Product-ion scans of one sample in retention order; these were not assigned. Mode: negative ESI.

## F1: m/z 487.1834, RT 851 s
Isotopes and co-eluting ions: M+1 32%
Product m/z	INTENSITY
487.1840	0.66
466.9998	0.03
446.9885	0.04
426.9854	0.04
406.9944	0.04
393.8288	0.04
259.1068	1.00
173.0578	0.09
85.0398	0.05
73.0397	0.73
60.9431	0.07

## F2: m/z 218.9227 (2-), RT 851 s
Product m/z	INTENSITY
215.9780	0.22
215.9525	0.53
202.8877	0.18
201.8779	0.11
201.8351	0.39
198.9996	0.51
198.9814	0.34
190.9925	0.24
184.8774	0.15
179.0094	0.09
178.9931	0.45
175.0371	0.11
174.9896	0.71
170.9872	0.22
166.8667	0.10
160.8416	1.00
158.8925	0.09
143.8983	0.10
132.9896	0.18
129.8668	0.10
61.9872	0.19
60.7614	0.11

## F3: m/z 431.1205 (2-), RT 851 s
Product m/z	INTENSITY
412.0127	0.03
411.0013	0.15
402.9860	0.03
390.9922	0.10
370.9937	0.08
350.9882	0.07
314.9944	0.03
231.0753	1.00
231.0110	0.06
211.0686	0.05
199.0374	0.60
187.0967	0.05
184.9757	0.03
173.0581	0.41
171.0562	0.06
143.0495	0.04
131.5918	0.03
125.0967	0.03
117.6417	0.03
85.8279	0.03
60.9451	0.06
60.9418	0.04
57.0083	0.04

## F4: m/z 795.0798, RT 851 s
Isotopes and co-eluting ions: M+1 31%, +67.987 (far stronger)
Product m/z	INTENSITY
795.0798	1.00
701.2997	0.45
281.2489	0.44
61.9872	0.21
60.9416	0.28
60.9386	0.35

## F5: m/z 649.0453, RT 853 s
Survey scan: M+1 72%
Product m/z	INTENSITY
649.0460	1.00
629.0421	0.03
580.0514	0.02
501.0170	0.01
435.0231	0.22
387.0235	0.02
367.0173	0.01
347.0107	0.02
327.0075	0.01
269.7856	0.01
213.0153	0.03
63.9821	0.01
60.9503	0.02
60.9473	0.02

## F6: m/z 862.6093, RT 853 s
Product m/z	INTENSITY
701.8646	0.59
614.8442	0.40
394.6581	0.33
229.9929	0.32
213.0133	0.41
119.0748	0.33
84.9831	0.32
60.9438	1.00

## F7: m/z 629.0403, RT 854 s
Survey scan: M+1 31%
Product m/z	INTENSITY
629.0399	1.00
609.0295	0.02
416.0300	0.02
365.4408	0.01
215.7806	0.02
215.7547	0.13
184.9454	0.01
136.1143	0.01
85.1158	0.01

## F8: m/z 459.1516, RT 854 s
Product m/z	INTENSITY
459.1524	0.27
438.9904	0.03
245.0910	1.00
219.0966	0.07

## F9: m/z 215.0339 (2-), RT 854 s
Product m/z	INTENSITY
219.1093	0.25
215.0328	0.11
197.1187	0.13
195.0064	0.16
194.9874	0.75
186.8971	0.07
182.8600	0.60
175.0011	0.07
171.1019	0.11
166.9923	0.46
159.0424	0.17
157.8621	0.31
153.1277	0.17
141.8504	0.06
128.9950	0.20
126.8808	0.08
125.8726	1.00
125.0966	0.06
122.8939	0.07
116.9948	0.13
80.3834	0.05
78.9178	0.06
73.0279	0.06
69.2083	0.06
65.6764	0.06
63.8705	0.06
60.5887	0.09
57.0505	0.06

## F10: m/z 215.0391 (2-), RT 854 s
Product m/z	INTENSITY
201.8026	0.07
197.1179	0.12
195.0067	0.16
194.9879	0.84
182.8593	0.61
177.6406	0.06
171.1015	0.12
170.9449	0.13
167.0077	0.06
166.9923	0.46
159.0418	0.22
157.8623	0.23
153.1278	0.15
128.9950	0.23
126.8802	0.12
125.8724	1.00
122.8926	0.10
116.9945	0.08
60.9473	0.18

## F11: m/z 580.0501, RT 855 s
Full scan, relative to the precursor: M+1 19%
Product m/z	INTENSITY
580.0501	1.00
560.0441	0.02
559.0403	0.02
540.0392	0.01
491.0494	0.01
367.0357	0.08
347.0284	0.01
301.7104	0.01
80.0223	0.01
73.9815	0.01
62.0086	0.01
60.9459	0.01
60.9428	0.01

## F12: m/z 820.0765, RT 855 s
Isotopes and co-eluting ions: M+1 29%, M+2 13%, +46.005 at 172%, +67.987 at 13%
Product m/z	INTENSITY
820.0769	1.00
505.5053	0.12
219.1096	0.27
219.0853	0.22
172.7865	0.12
58.0105	0.12

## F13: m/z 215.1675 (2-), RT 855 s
Product m/z	INTENSITY
219.0901	0.13
215.1658	0.09
206.8103	0.04
197.1179	0.09
195.0062	0.11
194.9873	0.53
182.8595	0.39
175.0007	0.06
171.1014	0.10
166.9923	0.35
164.9954	0.07
159.0417	0.14
157.8625	0.29
153.1273	0.08
128.9944	0.11
127.8695	0.05
126.8808	0.05
125.8725	1.00
122.8928	0.07
119.4678	0.04
116.9948	0.07
100.5364	0.05
99.9246	0.05
68.0498	0.04
64.3619	0.04
61.9874	0.06
60.5897	0.09
55.1308	0.06

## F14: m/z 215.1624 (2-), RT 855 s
Product m/z	INTENSITY
219.0077	0.07
218.9831	0.10
215.1657	0.10
197.1183	0.08
195.0073	0.13
194.9881	0.55
182.8596	0.38
171.1382	0.04
171.1025	0.07
166.9922	0.29
164.9960	0.06
159.0427	0.12
157.8625	0.27
153.1278	0.08
128.9957	0.14
126.8804	0.07
125.8725	1.00
116.9953	0.08
112.1716	0.04
109.9857	0.04
89.3830	0.04
78.9183	0.06
73.9228	0.04
61.9875	0.08
60.5931	0.06

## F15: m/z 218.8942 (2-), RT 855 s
Product m/z	INTENSITY
237.8584	0.12
202.8869	0.28
201.8800	0.19
201.8351	0.51
198.9993	0.72
198.9814	0.37
190.9921	0.24
184.8757	0.20
179.0092	0.13
178.9929	0.62
175.0369	0.24
174.9899	1.00
172.8826	0.11
170.9873	0.34
160.8417	1.00
159.8930	0.13
158.8920	0.17
154.9917	0.12
132.9900	0.22
130.8882	0.12
129.8665	0.12
61.9872	0.34
60.5913	0.15

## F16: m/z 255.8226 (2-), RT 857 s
Product m/z	INTENSITY
219.8455	1.00

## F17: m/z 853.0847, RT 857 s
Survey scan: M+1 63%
Product m/z	INTENSITY
853.0925	1.00
839.4255	0.14
794.2189	0.17
753.3816	0.15
366.6971	0.16
158.0370	0.15
146.9662	0.12
102.9824	0.14

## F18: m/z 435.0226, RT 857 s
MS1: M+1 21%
Product m/z	INTENSITY
435.0233	1.00
415.0251	0.02
395.0017	0.01
374.9900	0.01
367.0150	0.01
354.9855	0.01
347.0123	0.02
327.0076	0.03
307.0008	0.01
215.2519	0.05
215.2252	0.02

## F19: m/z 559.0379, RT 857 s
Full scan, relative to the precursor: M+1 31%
Product m/z	INTENSITY
559.0361	1.00
539.0327	0.03
471.0305	0.02
250.2903	0.01
215.2321	0.21
74.8862	0.01
65.0084	0.01
52.0508	0.02
50.0134	0.01

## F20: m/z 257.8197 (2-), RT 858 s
Product m/z	INTENSITY
257.8190	0.03
221.8425	1.00
219.8455	0.46

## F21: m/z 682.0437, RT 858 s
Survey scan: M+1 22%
Product m/z	INTENSITY
682.0432	0.47
650.0519	0.10
626.6750	0.04
596.1147	0.03
453.0337	1.00
301.7071	0.08
239.0108	0.04
213.0144	0.34
143.0109	0.19
60.9433	0.08

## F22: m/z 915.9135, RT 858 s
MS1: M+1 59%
Product m/z	INTENSITY
915.9059	0.96
710.6911	0.93
441.9874	0.24
301.7097	1.00
257.0282	0.31
179.8828	0.24

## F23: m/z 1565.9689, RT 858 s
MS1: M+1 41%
Product m/z	INTENSITY
1345.8567	0.40
1103.7343	0.47
710.7817	1.00
380.3344	0.41
301.6510	0.95
270.1815	0.39
225.4727	0.38

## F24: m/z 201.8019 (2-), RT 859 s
Product m/z	INTENSITY
219.8457	0.03
201.8019	0.84
166.8327	0.31
164.8357	1.00
159.8931	0.06

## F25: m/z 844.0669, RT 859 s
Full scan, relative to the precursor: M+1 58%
Product m/z	INTENSITY
844.0635	0.72
761.4552	0.50
354.1780	0.54
301.7038	1.00
80.1053	0.48

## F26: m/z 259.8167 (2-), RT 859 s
Product m/z	INTENSITY
259.8174	0.03
223.8392	0.65
221.8425	1.00

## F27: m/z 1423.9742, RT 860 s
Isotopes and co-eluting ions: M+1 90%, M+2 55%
Product m/z	INTENSITY
1227.8420	0.22
954.8860	0.20
708.3182	0.20
708.1968	0.65
636.2452	0.24
453.1739	0.20
301.7159	0.37
281.2462	0.61
279.2315	0.74
277.9325	0.18
277.2164	0.45
255.2311	0.21
253.2180	0.42
152.9953	1.00

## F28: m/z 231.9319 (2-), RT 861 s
Product m/z	INTENSITY
218.9237	0.11
187.9415	0.62
186.9337	0.50
175.9415	1.00
168.0707	0.03
160.0449	0.05
159.8594	0.04
157.9305	0.15
147.9465	0.12
144.9227	0.29
143.9515	0.45
142.9436	0.37
141.9357	0.08
129.9355	0.37
128.9277	0.06
127.8697	0.15
116.9279	0.53
115.9199	0.61
114.9483	0.04
113.9405	0.11
101.9403	0.03
100.9326	0.38
99.9249	0.89
85.9455	0.08
84.9378	0.25
60.9442	0.06

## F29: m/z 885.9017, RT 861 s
Product m/z	INTENSITY
885.9033	1.00
702.2449	0.28
184.9689	0.18
172.9935	0.19

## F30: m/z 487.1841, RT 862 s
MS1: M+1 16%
Product m/z	INTENSITY
487.1839	0.64
301.1200	0.05
259.1065	1.00
259.0784	0.03
219.0111	0.10
218.9851	0.07
196.8915	0.04
173.0575	0.09
142.1773	0.04
85.0395	0.08
73.0397	0.71

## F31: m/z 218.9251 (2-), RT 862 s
Product m/z	INTENSITY
237.8564	0.09
202.8866	0.16
201.8798	0.15
201.8353	0.34
199.0166	0.11
198.9995	0.44
198.9815	0.37
190.9923	0.19
184.8762	0.14
179.0102	0.08
178.9932	0.37
175.0369	0.10
174.9892	0.52
174.9743	0.10
172.8833	0.18
170.9867	0.24
160.8419	1.00
158.8918	0.08
154.9916	0.11
152.9949	0.12
143.2528	0.07
142.8973	0.09
132.9896	0.14
129.8667	0.09
61.9872	0.19
60.5892	0.12

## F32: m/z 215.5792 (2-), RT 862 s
Product m/z	INTENSITY
219.6746	0.03
219.0815	0.14
212.1984	0.03
197.1181	0.04
195.9907	0.04
195.0065	0.07
194.9870	0.24
186.9978	0.05
182.8583	0.15
175.0007	0.05
167.0061	0.04
166.9921	0.18
159.0424	0.07
157.8625	0.21
153.1271	0.05
128.9951	0.08
127.8697	0.06
126.8801	0.05
125.8723	1.00
116.9947	0.07
86.9112	0.03
61.9872	0.03
60.5899	0.05

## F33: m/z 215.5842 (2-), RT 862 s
Product m/z	INTENSITY
222.5960	0.04
217.1163	0.24
217.0906	0.07
197.1190	0.06
195.0063	0.08
194.9872	0.38
182.8598	0.22
171.1016	0.04
170.8701	0.04
166.9920	0.21
159.0421	0.07
157.8624	0.28
154.1302	0.04
128.9952	0.08
127.8687	0.04
126.8801	0.07
125.8725	1.00
106.9122	0.05
99.9247	0.05
61.9871	0.06
61.9532	0.04
60.6693	0.09
53.4840	0.04

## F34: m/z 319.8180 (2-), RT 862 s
Product m/z	INTENSITY
301.8060	0.09
301.6931	0.05
278.9855	0.04
243.8091	0.23
225.7987	0.25
217.0901	0.14
162.8391	0.17
160.8416	1.00
153.8680	0.13
134.8943	0.11
99.9250	0.15
60.6667	0.03

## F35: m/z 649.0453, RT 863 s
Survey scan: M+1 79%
Product m/z	INTENSITY
649.0463	1.00
629.0385	0.02
580.0543	0.02
541.0266	0.01
521.0267	0.01
435.0228	0.22
387.0255	0.02
367.0201	0.02
347.0136	0.03
342.7043	0.01
327.0075	0.01
301.7023	0.03
256.7465	0.01
213.0148	0.02
192.9236	0.01
101.0960	0.01
60.9416	0.02

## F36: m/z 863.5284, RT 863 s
Product m/z	INTENSITY
709.0538	0.27
301.6739	1.00
213.0143	0.20
60.9487	0.27

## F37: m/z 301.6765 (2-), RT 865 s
Product m/z	INTENSITY
301.6799	0.15
280.9831	0.11
265.8875	0.55
264.8823	0.18
263.8899	1.00
262.8818	0.26
260.9986	0.14
252.9904	0.14
250.8623	0.09
248.8662	0.22
240.9890	0.13
223.8394	0.20
221.8421	0.44
217.3773	0.26
217.3510	0.19
178.9303	0.06
162.9214	0.06
135.2879	0.06
112.9851	0.08
99.9249	0.07
80.4103	0.07
68.9951	0.06
65.1879	0.06
60.6549	0.11
59.7455	0.06

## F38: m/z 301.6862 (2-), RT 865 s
Product m/z	INTENSITY
280.9805	0.10
265.9286	0.08
265.8880	0.58
264.8824	0.12
263.8901	1.00
262.8826	0.21
260.9980	0.12
252.9899	0.10
250.8640	0.18
248.8663	0.17
240.9907	0.10
233.4300	0.07
223.8396	0.16
221.8425	0.51
217.3599	0.30
217.3286	0.08
169.5889	0.07
142.6135	0.07
124.9321	0.07
112.9843	0.10
111.3124	0.07
87.1743	0.06
71.7960	0.06
68.9947	0.10
60.9455	0.08
60.9425	0.07
60.6556	0.08
53.0273	0.07

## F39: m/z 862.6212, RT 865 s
Product m/z	INTENSITY
579.0493	0.10
301.6730	0.34
215.0467	1.00
215.0214	0.25
213.0153	0.18
151.8499	0.07
131.1685	0.07
124.9351	0.07
66.8865	0.08
60.9471	0.21

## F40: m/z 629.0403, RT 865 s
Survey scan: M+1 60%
Product m/z	INTENSITY
629.0397	1.00
609.0316	0.02
416.0316	0.01
402.4759	0.01
301.7027	0.03
220.0047	0.01
215.9772	0.07
215.9506	0.07
181.9998	0.01
166.9026	0.01

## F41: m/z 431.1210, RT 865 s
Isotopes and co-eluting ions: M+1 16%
Product m/z	INTENSITY
431.1163	0.22
410.9995	0.15
390.9914	0.12
370.9916	0.07
370.9152	0.03
301.6805	0.11
231.0751	1.00
231.0100	0.07
215.9540	0.34
199.0375	0.65
173.0580	0.44
171.0555	0.06
143.0491	0.06
121.9564	0.04

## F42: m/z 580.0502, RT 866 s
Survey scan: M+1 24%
Product m/z	INTENSITY
580.0502	1.00
560.0440	0.02
559.0403	0.02
511.0464	0.01
491.0441	0.01
471.0291	0.01
367.0354	0.09
301.7054	0.01
270.0010	0.01
163.9597	0.01
101.8632	0.01
60.9457	0.01
60.9423	0.01

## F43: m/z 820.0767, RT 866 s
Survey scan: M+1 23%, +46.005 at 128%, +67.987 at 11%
Product m/z	INTENSITY
820.0815	1.00
475.3528	0.16
470.9211	0.16
452.3427	0.14
301.6957	0.19
287.2345	0.14
219.0906	0.49
152.8167	0.15
120.9996	0.14

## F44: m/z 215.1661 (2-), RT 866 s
Product m/z	INTENSITY
230.5592	0.05
219.0922	0.17
215.1661	0.07
197.1186	0.13
195.0073	0.15
194.9876	0.64
182.8588	0.50
175.0002	0.08
171.1012	0.06
167.0086	0.06
166.9924	0.33
166.7597	0.05
164.9949	0.06
162.8840	0.06
159.0424	0.14
157.8624	0.31
153.1278	0.07
149.0003	0.06
128.9954	0.12
126.8801	0.08
125.8726	1.00
122.8939	0.05
116.9948	0.10
107.7081	0.05
99.9250	0.06
60.5890	0.10

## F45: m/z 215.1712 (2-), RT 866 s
Product m/z	INTENSITY
219.0938	0.12
197.1185	0.13
195.0065	0.14
194.9873	0.64
186.9992	0.08
186.8981	0.09
182.8598	0.52
167.0084	0.09
166.9922	0.39
164.9966	0.07
159.0421	0.16
157.9027	0.06
157.8631	0.27
153.1283	0.10
128.9950	0.21
126.8800	0.08
125.8724	1.00
122.8935	0.09
116.9950	0.10
106.1654	0.06
99.9247	0.07
92.3623	0.06
84.0090	0.06
78.4204	0.06
74.2178	0.05
72.5679	0.05
60.5876	0.06

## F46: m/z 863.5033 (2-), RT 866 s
Product m/z	INTENSITY
764.2363	0.54
702.2982	0.65
508.6994	0.54
307.8289	0.61
301.7058	1.00
254.2289	0.51
247.3089	0.48
213.0148	0.88
122.5350	0.43
110.6559	0.48
106.9414	0.43
102.9227	0.49
77.7647	0.45
62.9487	0.43
60.9410	0.91
60.9379	0.65

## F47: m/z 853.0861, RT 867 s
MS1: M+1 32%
Product m/z	INTENSITY
853.0903	1.00
218.1643	0.25
218.1394	0.48
213.0143	0.26
104.8850	0.14
86.0371	0.14

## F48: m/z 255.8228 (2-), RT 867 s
Product m/z	INTENSITY
219.8455	1.00

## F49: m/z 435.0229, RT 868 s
Product m/z	INTENSITY
435.0236	1.00
415.0144	0.02
395.0017	0.01
374.9906	0.01
367.0215	0.01
347.0131	0.02
327.0064	0.02
301.7041	0.01
215.9319	0.03
215.9057	0.01

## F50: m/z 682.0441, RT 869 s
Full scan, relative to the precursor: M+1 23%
Product m/z	INTENSITY
682.0442	0.53
650.0541	0.09
532.9993	0.04
453.0338	1.00
239.0109	0.06
229.0108	0.07
218.9805	0.15
213.0145	0.39
205.9434	0.04
143.0109	0.21
92.9949	0.06
55.9218	0.03
53.0073	0.03

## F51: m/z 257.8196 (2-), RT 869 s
Product m/z	INTENSITY
221.8425	1.00
219.8455	0.45

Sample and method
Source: Danio rerio
Mass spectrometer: Thermo Q Exactive HF-X Orbitrap
Genotype: tango2 mutant
Time: 4 weeks
Material: muscle
Method: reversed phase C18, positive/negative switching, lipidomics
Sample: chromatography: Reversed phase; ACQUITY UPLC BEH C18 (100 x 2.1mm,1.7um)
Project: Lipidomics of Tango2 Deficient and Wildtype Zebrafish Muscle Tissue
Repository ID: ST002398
